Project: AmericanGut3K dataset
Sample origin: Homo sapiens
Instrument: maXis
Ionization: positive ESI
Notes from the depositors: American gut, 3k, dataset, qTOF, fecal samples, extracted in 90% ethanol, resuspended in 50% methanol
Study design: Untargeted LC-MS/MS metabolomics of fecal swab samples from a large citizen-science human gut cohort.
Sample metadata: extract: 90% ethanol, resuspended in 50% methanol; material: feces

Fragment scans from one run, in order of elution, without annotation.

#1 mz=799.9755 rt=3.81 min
# Product m/z,rel_int
81.0334,100
799.9736,88
133.0867,69
131.0823,62
169.1030,56
245.1505,56
797.9838,55
237.1498,51
169.0830,51
797.4969,51
437.2695,47
623.3798,43
105.0676,42
734.4022,42
149.0950,40
187.0996,37
285.1560,37
175.1065,37
481.2756,36
263.1458,34
271.1981,34
442.2812,34
670.0295,32
161.0967,32
173.0987,32
135.0831,31
399.2177,31
401.2524,31
661.0880,31
129.0715,30
585.2612,30
798.4251,30
143.0735,29
153.0581,29
77.0377,29
155.1075,29

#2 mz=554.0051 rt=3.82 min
# Product m/z,rel_int
89.0581,100
133.0840,85
221.1372,50
177.1093,49
548.6636,41
199.1239,27
188.1027,22
550.6505,19
298.1660,18
549.9822,18
144.0761,17
166.0893,17
243.1460,16
87.0425,14
301.8444,14
120.0782,13
210.1133,13
124.0819,12
241.8065,12
254.1430,12
212.1313,12
232.1317,12
202.7771,12
222.1378,12
339.7176,11
273.1875,10
554.0061,10
419.2202,10
267.0621,10
550.3265,10
80.0548,9
238.2235,9
246.1488,9
265.1721,9

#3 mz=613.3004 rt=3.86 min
# Product m/z,rel_int
229.1542,100
159.0916,32
173.1277,21
133.0826,19
177.1030,15
120.0802,12
261.1177,12
419.1707,11
426.4712,11
282.1769,11
376.2049,11
534.2489,10
463.3070,10
492.2207,10
514.5486,9
121.0623,9
247.1726,9
474.2953,9
610.3785,9
149.0992,8
281.1042,8
314.1919,8
572.3294,8
322.1915,8
487.2728,8
525.2460,8
535.3112,8
579.6494,8
201.1163,8
447.2245,8
478.9669,8
89.0535,8
130.0676,8
174.1308,8
236.0924,8
301.1242,8

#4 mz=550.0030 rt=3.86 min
# Product m/z,rel_int
133.0841,100
177.1100,78
89.0582,65
221.1368,45
199.1220,27
124.0805,26
102.0643,25
155.0999,22
87.0438,21
80.0551,17
168.1061,13
134.0877,13
188.1041,11
166.0914,11
198.1267,11
503.3111,9
277.1671,9
178.1161,8
499.2610,8
173.0777,8
547.3239,8
547.7968,8
195.0997,8
208.1264,8
274.1003,8
459.2027,8
265.1678,7
291.1878,7
323.8427,7
371.2300,7
387.7191,7
98.9211,7
447.1346,7
542.0219,7
547.6277,7
219.1227,7

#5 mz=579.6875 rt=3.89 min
# Product m/z,rel_int
133.0861,100
177.1119,68
89.0591,52
80.0531,27
221.1407,26
124.0806,26
155.0963,25
199.1250,25
87.0424,25
243.1525,18
188.1026,15
131.0713,14
102.0665,14
146.0920,13
265.1624,11
190.1234,11
168.1057,10
86.0930,10
210.1113,9
219.1212,9
134.0889,8
276.1558,8
279.8405,7
309.1916,7
300.1959,7
441.2638,6
117.0878,6
233.1586,6
222.1406,6
254.1443,6
200.1222,6
353.2156,6
111.0725,5
144.0766,5
569.3244,5
175.0939,5

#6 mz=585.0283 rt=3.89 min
# Product m/z,rel_int
133.0860,100
89.0578,84
177.1133,69
221.1380,62
86.0964,48
243.1528,41
80.0559,30
188.0999,30
131.0688,30
187.1036,29
276.1557,28
210.1171,24
254.1389,21
146.0917,20
102.0678,19
166.0896,19
199.1251,17
265.1629,17
155.0861,17
90.0614,15
333.1301,15
232.1348,15
212.1350,14
252.1675,14
115.0735,14
283.1712,14
87.0417,13
164.1054,13
257.9697,13
405.2118,13
125.0927,12
189.1075,12
239.1221,12
256.8219,12
200.1338,12
437.2297,12

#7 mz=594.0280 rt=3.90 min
# Product m/z,rel_int
133.0858,100
89.0595,85
177.1124,63
221.1398,45
155.0987,37
199.1234,35
243.1481,20
87.0424,20
124.0809,19
146.0925,18
102.0677,18
131.0658,15
166.0926,13
265.1641,12
80.0552,10
168.1057,9
175.0934,8
210.1182,7
591.3607,7
298.1672,7
353.2185,7
134.0871,6
222.1430,6
219.1186,6
309.1909,6
144.0774,6
232.1337,6
437.2727,5
159.0977,5
349.1784,5
234.1459,5
113.0573,5
156.0976,5
188.1025,5
223.1306,5
592.3686,5

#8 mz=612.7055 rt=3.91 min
# Product m/z,rel_int
229.1541,100
89.0580,66
177.1102,64
133.0843,61
221.1381,39
173.1277,33
136.0742,31
201.1225,30
86.0967,28
230.1573,25
166.0859,25
188.1056,25
250.1201,21
124.0800,20
155.0999,18
239.1451,18
87.0408,17
102.0693,17
609.3652,17
205.0986,16
506.2571,16
243.1493,16
199.1270,15
258.1441,15
609.3317,15
609.9819,14
289.1616,13
120.0821,13
295.6947,12
405.2365,12
604.8062,12
215.9839,12
248.0969,12
309.1463,12
175.1041,11
267.1767,11

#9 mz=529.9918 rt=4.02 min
# Product m/z,rel_int
133.0847,100
89.0582,59
124.0798,44
221.1367,43
86.0950,33
177.1114,31
146.0855,22
212.1285,20
243.1516,19
87.0457,16
188.0982,16
190.1201,15
221.0762,15
155.0954,15
199.1238,15
239.1472,14
133.0597,13
219.1239,13
331.2117,13
102.0682,12
193.1149,12
325.2056,11
503.1441,11
215.7745,11
289.7763,10
326.9494,10
238.1206,9
287.8380,9
153.1005,9
166.0906,9
203.1226,9
232.1306,9
464.8323,9
526.2333,9
144.0744,9
112.0739,8

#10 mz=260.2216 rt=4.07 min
# Product m/z,rel_int
260.2177,100
214.2123,32
84.0799,22
165.9765,19
138.1291,19
198.0531,19
86.0922,18
213.1265,15
242.1248,14
186.1316,14
151.9793,13
254.8476,13
216.1356,10
140.0755,10
186.0699,9

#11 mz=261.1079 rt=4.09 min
# Product m/z,rel_int
130.0568,100
88.0764,87
191.1704,87
180.0938,84
211.0519,84
113.9850,81
193.1251,75
214.2201,72
86.0935,66
128.1013,66
175.1167,66
121.0627,59
141.0928,56

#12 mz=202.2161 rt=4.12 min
# Product m/z,rel_int
202.2123,100
146.9675,8
185.2093,8

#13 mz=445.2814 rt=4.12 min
# Product m/z,rel_int
445.2754,100
175.1331,18
130.0621,14
224.1081,13
212.1252,12
443.3216,11
149.0114,10
299.1675,9
120.0805,9
247.1466,8
260.1001,8
435.2238,8
443.1980,8
139.1124,8
213.0512,8
110.0703,8
408.0489,8
97.0954,7
230.0171,7
245.1844,7
333.0757,7
414.6989,7
427.1074,7
81.0697,7
311.1554,7
357.1036,7
422.5012,7
425.2961,7
199.1688,6
203.1109,6
422.0670,6
273.0445,6
371.3253,6
421.0637,6
421.1228,6
429.3127,6

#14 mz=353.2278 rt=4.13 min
# Product m/z,rel_int
353.2268,100
213.2041,14
135.1182,11
212.2072,11
150.0306,10
243.0835,10
191.0582,9
97.0663,8
187.0732,8
218.1511,8
185.1645,8
129.0996,7
342.2134,7
133.0975,7
199.1435,7
348.0825,7
143.0605,6
191.1162,6
243.9401,6
294.2145,6
196.1310,5
213.0806,5
277.0924,5
245.7596,5

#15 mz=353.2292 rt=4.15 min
# Product m/z,rel_int
353.2303,100
212.1989,13
226.0853,12
345.8925,11
145.9766,11
227.0864,11
213.2207,10
245.9364,10
86.0968,10
121.0770,9
197.0293,9
233.1364,9
351.1679,9
110.0713,9
311.1774,9
351.2055,9
185.0557,8
181.1509,8
293.2550,8
131.0866,7
182.0780,7
159.0909,7
228.2051,7
293.1341,7
312.1782,6
231.1724,6
139.0380,6
141.1020,6
185.0248,6

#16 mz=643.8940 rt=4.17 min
# Product m/z,rel_int
133.0834,100
177.1097,68
155.0993,38
89.0579,34
124.0777,23
641.3212,19
173.1357,17
584.8391,17
179.1131,16
251.0904,16
243.1471,15
203.1245,15
146.0938,15
169.1333,15
539.3742,15
131.0850,14
199.1222,14
542.7739,14
570.3378,14
102.0662,14
221.1373,13
95.0442,13
260.2072,13
352.9584,13
430.3369,12
535.2308,12
558.9953,12
570.9597,12
641.3732,12
146.0730,12
175.1181,12
221.2677,12
339.1899,12
451.1844,12
469.2378,12
353.2231,12

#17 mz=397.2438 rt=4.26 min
# Product m/z,rel_int
256.2253,100
257.2294,33
121.1036,11
137.1002,11
252.0361,10
115.0870,9
120.0811,9
225.0268,9
317.9183,9
316.9919,9
157.1062,8
267.9421,8
340.2217,8
209.0683,8
99.9753,8
167.9905,7
337.1659,7
349.1751,7
395.2145,7
367.0023,7
265.2285,6
334.2507,6
392.1942,6
128.8912,6
259.2337,6
397.2441,6
189.9588,5
207.1165,5

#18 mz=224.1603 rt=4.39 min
# Product m/z,rel_int
165.0545,100
155.9745,61
108.9602,50
123.0735,48
201.0809,48
207.0285,45
79.0253,43
136.0482,39
207.1112,39
163.1525,38
164.0431,38
200.9778,36
209.9454,36
133.0996,32
176.9778,32
209.0097,32
125.1290,29

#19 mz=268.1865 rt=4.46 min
# Product m/z,rel_int
268.1896,100
224.1657,16
191.0090,11
240.0101,11
127.0680,10
163.1577,9
206.9683,9
169.1287,7
189.1251,6

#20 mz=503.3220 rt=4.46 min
# Product m/z,rel_int
503.3162,100
496.5516,17
131.0833,17
428.3920,17
115.0815,15
221.1363,11
465.2963,11
261.1190,10
367.1355,10
329.1715,10
453.7173,10
311.2567,9
500.7752,9
132.1038,9
89.0599,9
163.1216,9
183.1447,9
271.2009,9
416.1443,9
95.0825,8
276.7848,8
141.1293,8
203.1046,8
501.3752,8
199.1809,8
225.1720,8
488.2267,8
484.3781,7
500.3100,7
309.7112,7
337.1963,7
409.1142,7
500.2713,7
99.0827,7
120.0823,7
441.1942,7

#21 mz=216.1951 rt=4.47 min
# Product m/z,rel_int
216.1961,100
174.1848,46
156.1722,17
198.1866,11
175.1884,6
181.0808,5
186.0816,4
171.1550,4
156.9720,4
173.1361,4
200.1023,4
135.0294,4
170.1545,3
195.0045,3
104.0707,3
137.1324,3
197.1153,3
188.1637,3
199.1751,2
129.0678,2
174.8712,2
166.9465,2

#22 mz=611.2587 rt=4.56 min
# Product m/z,rel_int
285.2408,100
286.2481,21
155.0101,17
247.0498,7
439.2524,6
282.8209,5
164.9332,5
593.2443,5
229.2275,5
102.0695,5
95.0913,4
309.0124,4
448.7383,4
229.0448,4
611.2617,4
605.6076,4
108.0417,3
154.1263,3
300.1284,3
543.3608,3
562.8804,3
283.1787,3
124.0843,3
252.1699,3
287.2568,3
131.0745,3
233.0128,3
381.2282,3
383.1677,3
549.3065,3
608.8571,3
80.0567,3
113.0954,3
298.1708,3
504.1912,3
133.0767,3

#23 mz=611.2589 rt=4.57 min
# Product m/z,rel_int
285.2422,100
286.2426,19
593.2452,12
611.2665,9
133.0842,9
155.0111,8
229.0452,7
283.2254,7
287.2578,6
156.0128,6
284.2506,5
234.9792,5
83.0852,5
414.7531,4
421.2285,4
463.2502,4
422.2599,4
213.1539,4
262.8280,4
187.0926,4
361.2458,4
586.6685,4
401.0805,4
245.1270,4
455.0910,3
149.1332,3
232.1383,3
131.0854,3
187.1441,3
555.1517,3
286.1748,3
122.0661,3
247.0611,3
249.1617,3
562.3367,3
166.0858,3

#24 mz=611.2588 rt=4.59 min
# Product m/z,rel_int
285.2434,100
155.0088,24
286.2435,17
611.2626,11
309.0148,8
89.0612,7
594.2482,7
98.9828,6
159.1186,6
133.0877,6
147.1132,5
172.0712,5
499.7686,5
229.0462,5
110.0704,5
371.2195,4
609.0098,4
183.0922,4
450.2465,4
199.1291,4
401.1010,4
137.0928,4
109.0972,4
149.0947,4
212.1237,4
270.1020,4
609.3400,4
185.1241,4
232.2178,4
287.2418,4
436.0402,4
173.1244,3
283.2217,3
593.2460,3
144.0767,3
276.1850,3

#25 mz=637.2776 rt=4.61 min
# Product m/z,rel_int
311.2594,100
312.2608,33
135.1173,12
313.2553,11
309.2381,10
243.1421,10
635.4083,10
229.0465,9
501.8122,9
266.1651,9
311.2186,9
320.1852,9
350.2295,9
434.8467,9
155.0066,8
467.9848,8
467.2660,8
634.0491,8
493.2857,8
211.1765,8
79.0438,7
272.1518,7
353.2144,7
585.2219,7
617.8731,7
177.0966,7
185.1610,7
211.0420,7
275.2370,7
596.0284,7
89.0459,7
155.0899,7
299.2513,7
382.1941,7
527.1906,7
634.4132,7

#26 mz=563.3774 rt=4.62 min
# Product m/z,rel_int
563.3790,100
561.2748,9
133.0850,8
396.2217,8
327.2573,7
303.6678,7
124.0806,6
369.9280,6
98.0680,6
141.1466,6
199.1279,6
531.8817,6
111.0755,6
239.9998,6
266.1584,6
413.1836,6
188.1314,6
230.0935,6
155.1073,5
507.3565,5
276.1522,5
560.3060,5
173.1197,5
227.9490,5
143.0673,5
147.0673,5
189.1581,5
199.0893,5
129.1044,5
140.1211,5
147.0246,5
154.0934,5
557.1047,4
80.0525,4
289.1967,4
261.1218,4

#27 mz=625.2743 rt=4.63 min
# Product m/z,rel_int
622.0291,100
623.0319,24
299.2571,11
540.0065,6
413.9762,3
558.0157,3
331.9537,3
300.2618,3
475.9921,3
246.9234,2
477.9916,2
393.9713,2

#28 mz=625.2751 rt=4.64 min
# Product m/z,rel_int
622.0283,100
623.0334,21
299.2575,12
540.0056,9
331.9522,4
247.9311,4
558.0165,4
245.9341,4
477.9932,4
455.9872,3
413.9795,3
287.9474,3
246.9188,3
289.9435,3
393.9717,3
243.9388,2
351.9592,2
415.9715,2
475.9888,2
300.2646,2

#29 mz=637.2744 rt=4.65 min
# Product m/z,rel_int
311.2564,100
312.2658,22
309.2469,13
155.0107,11
290.9997,7
247.0583,7
253.1531,6
102.0654,6
619.2574,5
210.1159,5
612.6447,5
276.0493,5
255.2164,4
117.0845,4
141.1281,4
336.0660,4
147.0024,4
199.1329,4
229.1244,4
89.0592,4
373.2291,4
431.9126,4
634.2048,4
86.0955,4
449.2587,4
93.0711,4
110.0388,4
215.1427,4
310.2326,4
459.0919,4
523.4095,4
133.0830,4
221.0768,4
279.8132,4
634.2550,4
165.1242,3

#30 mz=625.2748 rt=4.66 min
# Product m/z,rel_int
622.0282,100
623.0319,20
299.2559,13
540.0045,8
245.9373,5
558.0145,4
477.9888,4
246.9198,4
331.9519,4
475.9919,3
289.9427,3
243.9388,3
393.9705,3
413.9782,3
455.9900,3
247.9313,3
269.9357,2
287.9461,2
300.2602,2
329.9595,2
212.9137,2

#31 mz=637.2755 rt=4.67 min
# Product m/z,rel_int
311.2579,100
312.2587,21
155.0089,14
637.2768,10
619.2644,7
229.0459,7
234.9787,5
309.2377,5
309.0125,4
311.2189,4
121.1013,3
247.0522,3
313.2628,3
447.2443,2
173.0208,2
465.2749,2
601.2636,2

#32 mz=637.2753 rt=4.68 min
# Product m/z,rel_int
311.2574,100
312.2615,17
155.0090,13
637.2749,8
309.0174,7
619.2590,6
247.0564,6
229.0459,4
401.0681,4
234.9739,4
291.0037,2
465.2673,2
211.0339,2
313.2658,2
121.0969,2
294.2495,2

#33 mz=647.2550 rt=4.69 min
# Product m/z,rel_int
647.2576,100
349.0059,46
299.2538,36
256.9610,24
195.0059,19
176.9919,17
645.2514,16
644.0199,14
274.9685,13
269.0410,13
133.0845,11
644.2676,11
173.1268,10
300.2532,9
493.2648,9
364.7109,9
607.0239,9
330.9908,8
350.0080,8
143.0826,8
401.2042,8
645.1970,8
138.1642,7
182.1037,7
257.1433,7
573.6303,7
525.3110,7
621.9753,7
645.7121,7
175.1151,7
504.7793,7
626.3508,7
190.1166,6
199.1187,6
252.9193,6
339.2248,6

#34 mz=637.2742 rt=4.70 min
# Product m/z,rel_int
311.2584,100
312.2611,21
155.0095,17
619.2688,12
637.2773,8
247.0579,6
620.2688,5
309.0088,4
401.0580,4
234.9733,3
447.2574,3
133.0866,3
229.0387,3
97.0638,2
237.2163,2

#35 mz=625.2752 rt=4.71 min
# Product m/z,rel_int
622.0290,100
299.2570,29
623.0314,22
540.0046,7
300.2609,7
477.9871,3
475.9944,3
413.9783,3
331.9536,3
607.2599,3
155.0092,2
558.0142,2
287.9449,2
245.9349,2

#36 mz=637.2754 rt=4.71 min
# Product m/z,rel_int
311.2581,100
312.2588,22
155.0085,10
619.2744,8
229.0480,8
401.0652,6
247.0540,5
637.2788,5
313.2602,5
173.0186,3
200.1401,3
121.0988,3
465.2690,2
309.0135,2
83.0834,2
234.9798,2

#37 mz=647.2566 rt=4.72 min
# Product m/z,rel_int
647.2568,100
299.2557,50
349.0060,48
256.9583,35
645.3448,18
330.9856,16
176.9919,14
350.0074,10
278.1343,9
300.2632,9
584.6293,9
251.0286,8
555.2050,8
583.7710,8
131.0696,7
133.0912,7
269.0338,7
493.2513,7
558.1569,7
194.9958,7
645.0157,7
166.0845,6
177.1103,6
328.1519,6
513.8214,6
155.1148,6
260.0619,6
507.3170,6
601.8464,6
629.2455,6
221.1914,6
556.3387,6
604.3394,6
210.9670,6
244.0942,6
405.0218,6

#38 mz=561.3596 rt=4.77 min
# Product m/z,rel_int
561.3618,100
558.3456,13
472.7672,10
443.2619,9
377.2068,8
232.1309,8
251.1079,8
185.1799,7
418.7386,7
363.1101,7
412.1128,7
559.3325,7
134.0841,7
297.2294,7
412.7488,7
146.0986,6
173.0610,6
223.1051,6
258.1927,6
285.2561,6
473.3743,6
234.1438,6
329.1821,6
496.0968,6
402.2523,6
406.2724,6
471.2637,6
89.0610,5
237.2260,5
295.2239,5
343.1533,5
489.0286,5
541.4121,5
207.1268,5
325.2265,5
356.1393,5

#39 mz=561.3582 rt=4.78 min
# Product m/z,rel_int
561.3595,100
89.0600,12
402.2181,9
304.2671,8
254.1364,8
327.1744,7
245.1644,7
257.2136,7
457.1927,7
516.8068,7
208.1084,7
204.0673,7
559.3657,7
282.1263,7
398.7076,7
427.1804,7
464.2372,7
185.1175,6
298.1661,6
456.3050,6
559.2848,6
281.0435,6
207.0697,6
263.1468,6
358.2248,6
90.0615,6
164.1503,6
380.2657,6
217.0658,6
349.1784,6
363.2016,6
558.9044,6
559.1874,6
77.0384,5
111.0916,5
140.0846,5

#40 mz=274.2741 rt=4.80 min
# Product m/z,rel_int
274.2741,100
256.2641,10
241.1234,8
246.9378,6
137.1353,5
228.2279,5
230.2492,5
196.1139,4
106.0833,4
95.0846,4
